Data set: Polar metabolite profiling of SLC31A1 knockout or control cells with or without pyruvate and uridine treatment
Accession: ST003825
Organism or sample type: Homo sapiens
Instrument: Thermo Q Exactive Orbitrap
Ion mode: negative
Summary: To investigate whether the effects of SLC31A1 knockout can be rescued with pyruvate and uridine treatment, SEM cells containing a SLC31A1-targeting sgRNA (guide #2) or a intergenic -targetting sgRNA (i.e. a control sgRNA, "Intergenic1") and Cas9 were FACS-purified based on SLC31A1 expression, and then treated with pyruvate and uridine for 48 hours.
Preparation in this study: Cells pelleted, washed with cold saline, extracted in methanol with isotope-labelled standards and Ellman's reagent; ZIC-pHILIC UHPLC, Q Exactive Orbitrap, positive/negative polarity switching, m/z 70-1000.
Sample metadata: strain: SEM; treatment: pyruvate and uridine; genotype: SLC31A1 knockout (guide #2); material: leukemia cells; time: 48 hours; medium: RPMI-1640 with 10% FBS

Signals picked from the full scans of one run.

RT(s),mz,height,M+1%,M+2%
375,89.024,2.0e7,-,-
377,394.897,1.9e6,-,-
378,153.993,3.1e6,-,-
379,110.991,7.8e6,-,-
380,139.989,4.8e6,-,-
380,394.987,3.6e6,-,-
380,395.000,2.2e6,-,-
380,258.000,1.6e6,-,-
382,394.992,5.6e6,18,-
382,257.995,3.7e6,-,-
382,98.743,2.2e6,-,-
383,257.967,3.1e6,-,-
383,153.992,2.6e6,-,-
388,398.961,2.3e6,-,-
388,394.992,5.5e6,-,-
388,394.755,1.9e6,-,-
391,395.020,4.1e6,-,-
391,395.175,1.7e6,-,-
408,275.013,6.7e6,14,7
409,128.035,1.8e6,-,-
410,758.971,2.4e6,32,-
410,142.999,1.9e6,-,-
411,362.993,7.6e6,-,-
415,89.024,2.1e7,-,-
415,75.009,6.8e6,-,-
416,146.046,2.6e6,-,-
418,128.035,5.0e7,6,1
418,173.009,7.9e6,7,-
418,335.062,1.6e6,14,-
419,364.991,6.8e7,16,8
419,319.048,1.8e6,13,-
419,321.001,1.8e6,-,-
419,249.062,1.6e6,-,-
419,119.035,2.6e7,4,1
419,172.025,7.7e6,5,-
420,274.000,3.0e6,13,-
421,75.009,2.5e7,2,1
422,89.024,1.9e7,-,-
422,391.033,6.1e6,11,2
422,115.004,5.8e6,5,-
423,383.047,5.9e6,13,4
424,191.020,2.6e7,7,1
424,129.019,1.9e7,5,-
425,333.019,2.1e6,-,-
425,138.002,2.4e6,6,-
427,114.056,5.8e6,5,-
427,181.992,3.7e6,-,-
428,303.036,1.8e6,-,-
428,105.019,1.2e7,-,-
428,89.025,1.1e7,-,-
432,461.075,1.6e6,-,-
432,261.062,3.6e7,11,2
432,171.030,8.2e6,-,-
432,367.007,1.8e6,-,-
432,293.052,1.6e6,11,-
435,105.019,3.7e7,-,-
437,219.032,4.6e6,5,5
437,180.067,1.6e6,11,-
438,229.987,1.6e6,-,-
443,394.965,7.1e7,16,8
443,257.981,1.8e7,13,13
443,306.985,1.0e7,12,9
443,138.986,2.5e6,-,-
443,152.989,2.3e6,-,-
443,229.987,2.0e6,10,8
452,365.993,4.7e6,15,3
452,323.062,3.6e6,12,3
453,94.981,4.6e6,-,-
461,130.015,9.2e6,5,-
461,363.038,2.4e6,16,-
462,131.035,3.1e6,5,-
465,173.009,6.8e6,7,-
465,88.004,3.4e6,-,-
465,277.037,2.3e6,-,-
467,355.052,1.7e6,16,4
468,103.004,4.5e7,-,-
468,96.970,2.5e6,-,-
470,367.070,2.4e6,13,3
470,335.043,3.7e7,11,3
470,334.047,9.9e6,-,-
471,195.051,1.1e7,6,-
471,136.033,1.8e6,-,-
473,104.007,2.3e6,-,-
473,349.039,1.6e6,11,-
474,163.025,2.6e8,6,1
474,307.048,2.4e7,10,2
474,327.057,9.4e6,10,3
474,337.059,6.5e6,9,-
474,306.052,6.0e6,-,-
476,165.040,8.4e7,5,1
476,75.009,6.4e6,-,-
476,96.970,4.5e6,-,-
476,299.062,1.8e6,-,-
476,339.075,1.7e6,10,-
477,309.064,6.4e6,11,-
477,117.019,3.1e6,-,-
477,226.997,2.5e6,9,33
477,308.067,1.9e6,-,-
477,320.998,1.7e6,8,20
479,279.053,3.4e7,10,2
479,278.057,8.9e6,-,-
479,135.030,6.2e8,5,1
479,208.986,2.1e6,-,-
479,271.067,1.9e6,-,-
479,177.041,1.8e6,-,-
480,245.043,4.5e6,7,-
480,71.014,2.2e6,-,-
482,281.051,8.6e6,-,-
483,309.047,8.4e6,-,-
483,129.019,1.1e7,-,-
483,144.007,1.8e6,-,-
485,291.036,9.8e6,12,-
486,145.014,9.3e8,6,1
486,115.004,2.5e7,3,-
486,191.020,1.7e7,8,-
486,180.991,9.8e6,-,-
486,335.043,8.9e6,-,-
486,87.009,7.4e6,-,-
486,96.970,6.7e6,-,-
486,142.999,6.1e6,7,21
486,337.042,5.9e6,-,-
486,71.014,4.9e6,-,-
486,182.988,3.4e6,-,-
486,99.009,2.8e6,-,-
486,179.056,1.8e6,-,-
487,391.033,1.6e6,15,-
488,190.036,1.5e7,7,-
488,129.019,1.3e7,6,-
488,98.967,2.6e6,-,-
488,88.040,1.6e6,-,-
489,363.038,3.5e6,15,-
489,161.009,1.9e6,-,-
489,289.037,1.9e6,11,-
492,96.970,5.7e6,-,-
492,174.041,1.7e6,-,-
495,139.985,2.0e6,-,-
498,231.051,3.2e6,10,-
498,151.004,2.0e6,7,-
500,169.014,3.6e6,8,-
501,129.019,5.8e6,-,-
501,99.009,2.0e6,-,-
503,94.981,3.2e6,-,-
506,309.064,7.7e6,11,-
506,96.970,4.1e6,-,-
506,337.059,2.6e6,17,-
506,308.067,1.9e6,-,-
506,391.089,1.9e6,19,4
507,129.019,6.4e6,-,-
509,339.075,1.6e7,10,3
509,338.078,3.8e6,-,-
510,165.041,1.8e8,6,1
512,335.062,2.7e6,-,-
512,311.062,3.0e6,-,-
515,130.051,2.2e6,8,-
516,105.019,2.0e6,-,-
519,124.007,2.9e6,-,-
519,101.024,2.7e6,-,-
519,88.040,2.1e6,-,-
519,89.024,1.8e6,-,-
521,94.981,4.6e6,-,-
521,245.030,3.1e6,-,-
521,265.057,2.9e6,-,-
521,341.073,2.4e6,12,2
521,435.079,1.9e6,26,4
521,119.035,1.6e6,-,-
522,349.059,3.6e6,14,-
525,124.007,1.8e7,2,5
525,339.057,2.9e6,-,-
526,300.040,5.0e6,-,-
527,174.017,4.4e6,-,-
527,175.006,1.9e6,-,-
528,175.032,1.4e7,-,-
528,175.085,6.8e6,-,-
528,175.012,3.5e6,-,-
528,86.000,1.9e6,-,-
530,175.002,2.4e6,-,-
531,351.057,6.4e7,13,3
531,87.009,1.7e7,-,-
533,175.025,2.6e9,7,1
533,115.004,6.1e7,4,1
533,71.014,3.2e6,-,-
534,346.056,6.7e6,12,-
534,522.088,5.1e6,20,4
534,99.009,3.6e6,-,-
535,359.043,1.2e7,-,-
536,175.017,1.8e7,-,-
536,175.015,6.0e6,-,-
536,358.047,3.0e6,-,-
537,174.965,4.9e6,-,-
537,175.038,3.5e6,-,-
539,331.072,4.3e6,-,-
539,409.099,4.0e6,-,-
539,112.988,3.0e6,-,-
539,360.046,2.0e6,23,-
539,86.001,1.7e6,-,-
540,394.965,2.3e7,13,7
540,145.014,1.4e7,-,-
540,175.018,1.3e7,-,-
540,145.062,5.0e6,-,-
540,257.981,3.9e6,16,11
540,373.039,3.6e6,22,-
540,306.985,2.6e6,17,12
540,85.029,2.1e6,-,-
541,175.034,1.2e7,-,-
541,127.004,9.7e6,-,-
541,129.019,7.8e6,-,-
541,113.024,5.1e6,-,-
541,111.009,4.8e6,-,-
543,195.051,2.6e6,-,-
543,323.062,2.3e6,-,-
543,175.039,2.3e6,-,-
546,391.089,2.0e6,19,-
546,175.088,3.4e6,-,-
546,131.046,2.0e6,-,-
547,277.057,8.3e6,-,-
547,247.046,2.0e6,15,-
547,406.009,1.7e6,16,3
552,367.052,9.2e6,15,-
552,385.063,3.4e6,14,-
553,375.038,1.6e6,14,7
555,277.944,3.8e6,-,-
555,94.981,5.1e6,-,-
555,321.047,1.6e6,-,-
556,99.009,2.0e6,-,-
558,145.014,6.7e6,-,-
559,128.035,7.2e6,-,-
559,305.052,2.2e6,-,-
561,175.018,2.3e6,-,-
562,335.062,2.1e6,12,-
564,146.046,5.8e7,6,1
564,128.035,9.3e6,6,-
564,138.020,4.5e6,-,-
565,145.014,6.1e6,-,-
567,435.079,9.4e6,19,4
567,174.041,7.0e6,6,-
567,426.955,1.7e6,-,-
570,75.009,7.9e6,-,-
570,96.970,4.9e6,-,-
573,182.059,4.6e6,6,-
573,244.059,2.9e6,-,-
573,168.043,1.8e6,-,-
574,75.009,1.4e7,2,-
574,132.030,1.6e6,-,-
576,304.061,1.1e7,10,4
576,89.024,2.0e6,-,-
577,503.055,2.3e7,20,9
577,506.058,2.2e6,17,-
583,171.007,2.8e6,4,-
583,101.024,2.6e6,-,-
586,89.024,2.1e6,-,-
587,165.041,5.0e6,6,-
587,85.029,3.0e6,-,-
589,409.044,7.4e6,-,-
589,427.054,6.0e6,14,-
589,391.033,3.0e6,15,4
589,408.047,1.7e6,-,-
589,87.009,1.6e7,3,-
589,419.068,5.6e6,15,5
590,401.058,7.2e6,14,-
590,383.047,4.6e6,15,-
590,427.026,1.9e6,-,-
590,147.030,6.9e7,6,1
590,191.020,5.0e7,7,-
590,129.019,4.3e7,6,-
590,209.030,1.5e7,7,2
590,99.009,5.6e6,-,-
590,83.014,2.0e6,-,-
592,426.023,1.9e7,-,-
592,117.019,5.4e6,5,-
592,94.981,5.2e6,-,-
592,101.024,3.7e6,-,-
592,323.029,2.7e6,12,3
593,164.057,3.7e6,5,-
595,606.075,8.3e6,20,5
596,87.009,1.3e7,-,-
596,85.029,3.0e6,-,-
596,302.534,1.6e6,26,-
599,425.039,2.9e6,-,-
599,407.028,2.6e6,-,-
602,145.014,1.5e7,6,1
602,101.024,6.4e6,5,-
604,163.025,2.6e7,6,1
604,207.015,2.3e7,7,2
604,415.037,4.4e6,13,3
604,341.073,2.9e6,13,-
604,422.027,1.6e6,-,-
607,75.009,1.4e7,2,-
607,423.023,6.7e6,14,-
613,105.019,1.1e7,-,-
617,177.004,2.2e6,7,-
620,170.994,2.4e6,7,-
622,96.970,6.9e6,-,-
622,123.999,1.9e6,-,-
623,115.004,3.7e6,4,-
625,133.014,3.4e7,5,1
628,349.022,1.6e6,-,-
628,321.047,1.7e6,7,-
630,179.056,1.6e7,7,1
631,393.012,5.4e6,13,3
636,94.981,4.3e6,-,-
637,135.030,2.1e8,4,1
637,207.015,4.7e7,7,2
637,423.023,4.5e7,14,4
637,422.027,1.1e7,-,-
637,75.009,3.6e6,-,-
639,415.037,2.1e6,-,-
640,135.035,1.7e6,-,-
642,123.999,2.0e6,-,-
643,379.033,3.9e6,-,-
645,129.019,3.2e6,-,-
646,565.049,4.1e6,17,6
648,363.038,2.7e6,-,-
650,402.996,1.4e7,9,3
652,129.019,3.0e6,-,-
652,123.999,2.8e6,-,-
652,133.014,2.0e6,-,-
657,96.970,1.9e6,-,-
658,123.999,2.6e6,-,-
661,145.014,2.3e6,-,-
664,136.033,3.0e6,-,-
664,129.019,2.7e6,-,-
664,341.073,2.1e6,13,4
666,118.999,1.8e7,3,1
668,335.007,5.3e6,9,3
672,94.981,4.7e6,-,-
672,402.012,3.4e6,11,3
673,335.043,7.7e6,11,2
677,334.047,2.0e6,-,-
678,88.988,3.6e6,-,-
678,425.039,2.9e6,12,-
678,145.014,2.1e6,-,-
680,267.036,4.3e6,-,-
681,427.054,2.6e6,13,-
683,165.041,3.0e7,5,1
684,209.030,1.5e7,7,2
686,88.988,6.7e7,2,1
686,307.012,5.7e6,10,2
686,220.940,4.8e6,4,3
686,148.955,1.8e6,-,-
687,129.019,2.5e6,-,-
700,129.019,2.4e6,-,-
703,154.014,3.3e6,6,-
703,213.982,2.6e6,-,-
703,145.014,1.7e6,-,-
707,442.017,2.5e6,-,-
709,145.014,1.8e6,-,-
712,152.989,5.3e6,15,11
712,138.020,2.7e6,-,-
714,197.987,2.2e8,7,5
714,153.997,1.1e8,0,4
714,191.020,1.6e7,6,2
714,123.999,1.3e7,7,5
714,106.996,8.2e6,8,6
714,155.000,7.3e6,2,5
714,122.991,2.1e6,8,22
714,111.009,2.0e6,-,-
721,169.992,1.6e6,-,-
723,363.038,2.3e6,14,-
724,380.052,1.6e6,-,-
725,381.049,6.2e6,13,-
729,129.019,3.0e6,-,-
730,94.981,4.9e6,-,-
732,319.031,1.6e6,12,-
740,198.004,2.3e6,10,-
741,94.981,4.6e6,-,-
749,116.983,4.5e6,-,-
753,337.042,4.4e6,13,3
753,129.019,2.0e6,-,-
761,347.026,9.5e6,14,3
764,189.004,4.2e6,7,-
775,145.014,1.7e6,-,-
777,94.981,4.3e6,-,-
780,337.042,3.4e6,12,-
786,127.004,4.3e6,5,1
801,320.063,5.6e6,12,2
801,302.052,2.9e6,12,2
803,94.981,4.1e6,-,-
817,94.981,3.9e6,-,-
821,347.026,3.1e6,14,-
845,94.981,3.8e6,-,-
846,173.105,3.0e6,7,-
865,94.981,3.7e6,-,-
883,410.960,1.1e7,16,8
917,94.981,3.5e6,-,-
927,94.981,3.7e6,-,-
936,94.981,3.6e6,-,-
956,394.966,4.9e6,15,7
965,394.966,6.3e6,15,8
997,94.981,3.3e6,-,-
1009,94.981,3.5e6,-,-
1015,94.981,3.3e6,-,-
1037,94.981,3.3e6,-,-
1066,94.981,4.6e6,-,-
1069,226.018,1.7e6,11,-
1072,166.958,1.3e7,-,-
1072,80.012,3.0e6,-,-
1073,145.984,3.3e6,5,-
1074,546.824,8.4e6,7,-
1074,269.958,3.2e6,7,-
1075,400.869,4.9e7,5,2
